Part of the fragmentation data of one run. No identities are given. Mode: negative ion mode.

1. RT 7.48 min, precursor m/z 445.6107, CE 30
over 50%	277.218
up to 4%	185.022 / 277.334

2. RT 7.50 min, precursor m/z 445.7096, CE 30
over 50%	277.217 / 278.221
4 to 15%	185.023
up to 4%	110.986 / 167.012 / 276.208 / 277.300 / 278.316 / 278.333

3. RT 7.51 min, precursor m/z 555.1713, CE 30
over 50%	225.008
15 to 50%	164.986 / 299.045
4 to 15%	122.976 / 125.024 / 148.991 / 152.986 / 182.996 / 206.997 / 225.097 / 243.018 / 255.233

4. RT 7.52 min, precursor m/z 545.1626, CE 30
over 50%	164.905 / 178.884 / 193.908 / 194.916
15 to 50%	167.011 / 178.921 / 210.911 / 249.933 / 250.942 / 252.920 / 266.938 / 267.945 / 527.153 / 545.164
4 to 15%	110.985 / 116.928 / 151.017 / 162.889 / 163.897 / 164.996 / 177.912 / 206.915 / 235.918 / 236.925 / 248.926 / 277.219 / 377.144 / 509.139

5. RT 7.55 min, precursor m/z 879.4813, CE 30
over 50%	433.237
15 to 50%	152.996 / 445.237
4 to 15%	277.217
up to 4%	171.008

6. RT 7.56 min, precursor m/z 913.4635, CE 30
over 50%	445.238
15 to 50%	277.218 / 913.464
up to 4%	445.380

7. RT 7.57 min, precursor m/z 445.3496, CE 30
over 50%	277.218
4 to 15%	167.011
up to 4%	110.985 / 185.022

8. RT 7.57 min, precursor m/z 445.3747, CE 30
over 50%	277.218
4 to 15%	167.011
up to 4%	110.985 / 185.022

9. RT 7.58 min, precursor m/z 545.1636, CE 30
over 50%	164.905 / 193.908
15 to 50%	110.985 / 167.011 / 178.885 / 178.920 / 194.916 / 236.926 / 249.935 / 250.943 / 266.937 / 527.154 / 545.161
4 to 15%	100.933 / 151.017 / 163.897 / 164.994 / 177.913 / 179.893 / 206.916 / 210.911 / 219.923 / 252.923 / 267.944 / 277.217 / 377.144 / 432.063 / 509.145

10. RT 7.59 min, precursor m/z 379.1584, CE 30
over 50%	116.928
15 to 50%	100.933

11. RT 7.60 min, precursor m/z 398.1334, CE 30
over 50%	118.899
15 to 50%	103.912 / 119.909

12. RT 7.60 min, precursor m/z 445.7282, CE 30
over 50%	278.221
15 to 50%	277.217
4 to 15%	110.985 / 167.011 / 278.326
up to 4%	185.023 / 260.212

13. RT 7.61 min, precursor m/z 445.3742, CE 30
over 50%	277.218
4 to 15%	167.011
up to 4%	110.985 / 185.022

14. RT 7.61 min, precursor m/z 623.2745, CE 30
over 50%	555.286
up to 4%	299.045

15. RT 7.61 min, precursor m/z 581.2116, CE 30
over 50%	277.218
15 to 50%	445.237
4 to 15%	167.010 / 206.916 / 220.933 / 235.919 / 236.926 / 278.936
up to 4%	163.902 / 164.906

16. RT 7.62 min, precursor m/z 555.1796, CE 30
over 50%	225.007
15 to 50%	164.986 / 299.045
4 to 15%	125.025 / 134.975 / 148.991 / 152.986 / 206.997 / 243.019 / 255.233

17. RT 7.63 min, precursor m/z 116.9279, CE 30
over 50%	100.926

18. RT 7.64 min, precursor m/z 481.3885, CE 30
over 50%	152.996 / 245.044
15 to 50%	171.006 / 253.217
4 to 15%	227.032
up to 4%	153.064 / 245.126

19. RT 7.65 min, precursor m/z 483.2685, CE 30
over 50%	255.233
15 to 50%	152.995
4 to 15%	245.044 / 247.047
up to 4%	154.000 / 154.999 / 246.046 / 483.264

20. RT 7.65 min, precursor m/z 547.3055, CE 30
over 50%	379.287
4 to 15%	185.024 / 347.259
up to 4%	167.010

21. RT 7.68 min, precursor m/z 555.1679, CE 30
over 50%	225.008
15 to 50%	164.986 / 299.044
4 to 15%	125.024 / 134.975 / 148.991 / 152.986 / 206.997 / 255.234

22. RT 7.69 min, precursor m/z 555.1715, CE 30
over 50%	225.008
15 to 50%	164.986 / 299.044
4 to 15%	125.024 / 134.975 / 148.991 / 152.986 / 206.997 / 255.233

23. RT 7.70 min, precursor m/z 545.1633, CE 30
over 50%	164.904 / 193.907
15 to 50%	167.012 / 194.915 / 250.942 / 509.146 / 545.159
4 to 15%	163.896 / 178.885 / 178.922 / 249.936 / 267.944 / 433.167 / 527.153

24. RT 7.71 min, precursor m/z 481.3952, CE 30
over 50%	152.996 / 245.043
15 to 50%	171.007 / 253.218
4 to 15%	153.071 / 227.033

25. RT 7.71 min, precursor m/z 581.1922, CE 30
over 50%	225.008
15 to 50%	164.986 / 281.249 / 299.044
4 to 15%	122.976 / 125.024 / 148.991 / 152.986 / 182.997 / 206.998 / 225.100 / 243.018 / 277.218 / 581.187

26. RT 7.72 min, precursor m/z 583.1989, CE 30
over 50%	225.007 / 227.005
15 to 50%	100.933 / 152.994 / 164.986 / 166.983 / 206.915 / 208.994 / 226.013 / 236.926 / 281.249 / 301.044 / 492.165 / 583.199
4 to 15%	154.981 / 172.952 / 178.884 / 220.932 / 235.921 / 410.019 / 547.177

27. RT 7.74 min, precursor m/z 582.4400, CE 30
over 50%	225.008
15 to 50%	164.986 / 226.011 / 299.044
4 to 15%	125.024 / 134.974 / 148.991 / 152.986 / 165.987 / 206.998 / 243.018 / 282.252 / 300.050 / 582.434

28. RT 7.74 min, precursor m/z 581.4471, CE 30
over 50%	225.008
15 to 50%	164.986 / 299.045 / 581.447
4 to 15%	125.024 / 134.975 / 148.990 / 152.986 / 182.998 / 206.997 / 243.017 / 281.249

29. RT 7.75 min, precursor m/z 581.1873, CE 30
over 50%	225.008
15 to 50%	164.987 / 281.250 / 299.044 / 581.194
4 to 15%	122.976 / 125.024 / 148.992 / 152.986 / 206.997 / 243.018

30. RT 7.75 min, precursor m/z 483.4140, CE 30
over 50%	255.233
4 to 15%	152.996

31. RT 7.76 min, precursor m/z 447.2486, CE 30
over 50%	279.233
4 to 15%	277.219 / 278.220
up to 4%	185.022 / 279.345

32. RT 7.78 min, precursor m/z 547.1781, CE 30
over 50%	379.286
4 to 15%	347.260

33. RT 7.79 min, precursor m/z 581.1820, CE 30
over 50%	225.007
15 to 50%	164.986 / 299.044
4 to 15%	125.024 / 148.992 / 152.987 / 206.996 / 243.017 / 281.249 / 581.174

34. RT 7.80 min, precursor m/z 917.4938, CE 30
over 50%	279.233 / 447.252 / 917.495
up to 4%	478.780

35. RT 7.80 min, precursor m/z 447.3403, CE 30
over 50%	279.233
up to 4%	185.022

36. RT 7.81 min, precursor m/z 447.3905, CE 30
over 50%	279.233
up to 4%	185.023

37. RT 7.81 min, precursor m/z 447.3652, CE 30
over 50%	279.233
up to 4%	185.022

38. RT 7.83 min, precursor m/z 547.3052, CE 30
over 50%	379.286
15 to 50%	193.908
4 to 15%	164.905 / 178.884 / 178.921 / 194.915 / 210.911 / 250.943 / 266.937 / 267.945 / 347.260 / 529.168
up to 4%	110.985 / 150.980 / 167.011 / 248.925 / 249.933 / 252.922 / 279.234 / 379.158 / 379.398 / 379.417 / 511.155

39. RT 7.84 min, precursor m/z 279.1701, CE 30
over 50%	279.234

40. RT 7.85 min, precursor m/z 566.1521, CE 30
over 50%	193.908
15 to 50%	163.897 / 177.912 / 530.176
4 to 15%	179.893 / 194.915 / 235.918 / 249.934 / 279.232 / 441.152
up to 4%	231.921 / 280.236 / 531.084

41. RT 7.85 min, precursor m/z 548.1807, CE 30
over 50%	380.290
15 to 50%	164.905 / 178.884 / 193.908 / 194.912 / 379.286 / 548.181
4 to 15%	110.985 / 163.896 / 165.906 / 167.011 / 178.920 / 179.885 / 179.922 / 195.916 / 210.911 / 211.911 / 236.924 / 249.934 / 250.937 / 251.943 / 252.922 / 266.937 / 267.942 / 348.266 / 380.163 / 512.160 / 530.169

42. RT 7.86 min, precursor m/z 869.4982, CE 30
over 50%	279.234 / 421.237 / 447.253
15 to 50%	185.022 / 253.218

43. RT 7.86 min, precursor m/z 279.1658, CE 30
over 50%	105.583

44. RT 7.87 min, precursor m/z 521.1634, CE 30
over 50%	164.904 / 178.884 / 193.907 / 194.914 / 250.943 / 521.161
15 to 50%	110.985 / 116.928 / 163.897 / 164.995 / 167.011 / 178.923 / 206.920 / 210.910 / 220.934 / 249.934 / 252.922 / 266.938 / 267.944
4 to 15%	284.945 / 353.145 / 447.249

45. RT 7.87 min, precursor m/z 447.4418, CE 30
over 50%	279.233
up to 4%	185.022

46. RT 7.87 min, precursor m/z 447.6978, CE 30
over 50%	279.233 / 280.237
up to 4%	185.022 / 279.327 / 279.344

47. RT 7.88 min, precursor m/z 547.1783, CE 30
over 50%	379.286
15 to 50%	164.905 / 178.884 / 193.908 / 194.916
4 to 15%	110.985 / 163.898 / 167.011 / 178.921 / 210.911 / 248.927 / 249.934 / 250.942 / 252.922 / 266.937 / 267.945 / 279.233 / 347.260 / 379.161 / 499.159 / 511.157 / 529.167 / 547.179
up to 4%	164.996 / 177.913 / 206.916 / 236.926 / 379.400

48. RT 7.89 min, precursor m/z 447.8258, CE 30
over 50%	280.237
15 to 50%	279.233
up to 4%	185.022 / 280.353

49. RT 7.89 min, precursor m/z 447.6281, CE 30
over 50%	279.233
up to 4%	280.236

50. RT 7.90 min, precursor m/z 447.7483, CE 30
over 50%	280.237
15 to 50%	279.233
up to 4%	185.023 / 280.340 / 280.350

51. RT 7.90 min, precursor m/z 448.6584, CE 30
over 50%	280.237
15 to 50%	279.233
4 to 15%	281.240
up to 4%	280.331 / 280.351

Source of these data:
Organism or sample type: Ipomoea batatas
Mass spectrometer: Shimadzu LCMS-9030
Material: leaves
Strain: Bellevue
Method: reversed-phase C18, negative mode, Shimadzu LCMS-9030 qTOF
Extract: 80% methanol
Sample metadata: number: 1
Dataset: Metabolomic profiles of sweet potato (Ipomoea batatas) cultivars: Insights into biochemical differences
